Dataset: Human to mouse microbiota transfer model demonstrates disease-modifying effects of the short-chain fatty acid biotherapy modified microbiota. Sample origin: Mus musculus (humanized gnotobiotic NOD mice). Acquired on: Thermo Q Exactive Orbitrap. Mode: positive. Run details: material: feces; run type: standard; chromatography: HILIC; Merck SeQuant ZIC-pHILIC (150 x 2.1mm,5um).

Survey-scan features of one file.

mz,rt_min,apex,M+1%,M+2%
194.1112,6.59,8.5e5,-,-
331.1657,6.60,1.1e7,22,3
176.0712,6.60,2.0e6,-,-
239.1395,6.60,1.7e6,-,-
216.0634,6.60,1.6e6,-,-
211.1079,6.60,1.4e6,-,-
316.0821,6.60,7.2e5,-,-
194.0817,6.62,2.1e8,11,1
453.3443,6.62,3.0e7,29,5
227.1759,6.62,2.2e7,13,-
679.5118,6.62,1.1e7,41,-
91.0540,6.62,6.1e6,9,-
470.3709,6.62,5.0e6,29,-
206.1072,6.62,1.3e6,-,-
121.0824,6.62,1.1e6,-,-
238.0455,6.62,1.0e6,-,-
272.0953,6.64,1.7e6,-,-
341.7644,6.67,1.0e6,-,-
206.1128,6.68,2.6e6,-,-
681.5178,6.68,1.3e6,-,-
206.1815,6.68,8.4e5,-,-
244.0950,6.70,2.0e6,-,-
309.1160,6.70,8.7e5,-,-
206.1391,6.71,7.0e8,10,1
228.1211,6.71,3.1e7,11,1
188.1288,6.71,5.6e6,11,-
433.2526,6.71,4.3e6,18,-
170.1181,6.71,3.1e6,15,-
250.1033,6.71,1.5e6,-,-
556.3408,6.71,7.8e5,-,-
343.2230,6.73,1.1e7,22,3
232.1354,6.73,1.1e7,10,-
419.2566,6.73,5.6e6,24,-
341.2629,6.73,5.4e6,-,-
310.1129,6.73,3.8e6,19,-
231.1390,6.73,2.7e6,-,-
191.0819,6.73,1.9e6,-,-
418.2597,6.73,1.6e6,-,-
327.0983,6.73,1.0e6,-,-
369.2196,6.73,9.3e5,-,-
277.2299,6.74,7.1e5,-,-
304.3003,6.76,2.8e6,24,-
272.1860,6.76,7.8e5,-,-
189.0666,6.77,2.9e6,7,-
348.2193,6.77,1.5e6,-,-
190.0503,6.77,9.2e5,-,-
146.0603,6.79,2.2e6,13,-
157.0355,6.81,2.7e8,4,9
101.0033,6.81,3.0e6,-,-
135.1018,6.81,9.6e5,-,-
172.1336,6.82,2.3e6,-,-
96.0478,6.82,1.3e6,-,-
216.1055,6.82,8.1e5,-,-
230.1393,6.82,7.5e5,-,-
120.0480,6.84,5.1e6,-,-
121.0557,6.87,1.0e6,-,-
243.0979,6.88,5.7e6,10,-
349.1797,6.88,2.1e6,21,-
321.1120,6.88,1.2e6,-,-
127.0504,6.90,2.1e7,6,-
123.0555,6.90,4.0e6,8,-
265.0799,6.90,3.6e6,12,-
380.1821,6.90,1.6e6,20,-
327.0545,6.90,8.7e5,-,-
138.1029,6.90,7.2e5,-,-
287.0619,6.91,2.5e6,-,-
121.0742,6.91,1.6e6,-,-
117.0548,6.91,9.7e5,-,-
121.0830,6.93,9.8e5,-,-
121.0562,6.96,1.2e6,-,-
124.0971,6.98,1.6e6,-,-
107.0704,6.99,1.2e6,-,-
121.0779,6.99,8.9e5,-,-
188.1287,7.01,1.7e6,13,-
216.1138,7.06,2.0e6,13,-
170.1180,7.06,1.5e6,-,-
121.0799,7.06,1.2e6,-,-
121.0579,7.14,1.0e6,-,-
225.0875,7.15,1.4e6,-,-
105.0336,7.18,7.2e5,-,-
240.0249,7.18,7.1e5,-,-
171.0146,7.23,2.7e6,6,-
138.0554,7.31,2.5e6,-,-
144.0811,7.44,1.3e6,-,-
599.4025,7.44,8.2e5,43,-
342.2008,7.44,7.9e5,-,-
115.0505,7.45,8.7e5,-,-
206.1393,7.47,4.3e6,-,-
112.0871,7.47,1.3e6,-,-
121.0793,7.47,1.1e6,-,-
101.0711,7.47,1.0e6,-,-
130.0653,7.47,8.0e5,9,-
341.1976,7.49,3.9e6,-,-
204.1137,7.50,2.9e7,11,-
226.0956,7.50,9.6e6,13,-
242.0695,7.50,4.7e6,-,-
429.2016,7.50,1.1e6,25,-
187.0872,7.52,4.7e6,-,-
159.0921,7.52,4.2e6,13,-
191.0821,7.65,7.4e5,-,-
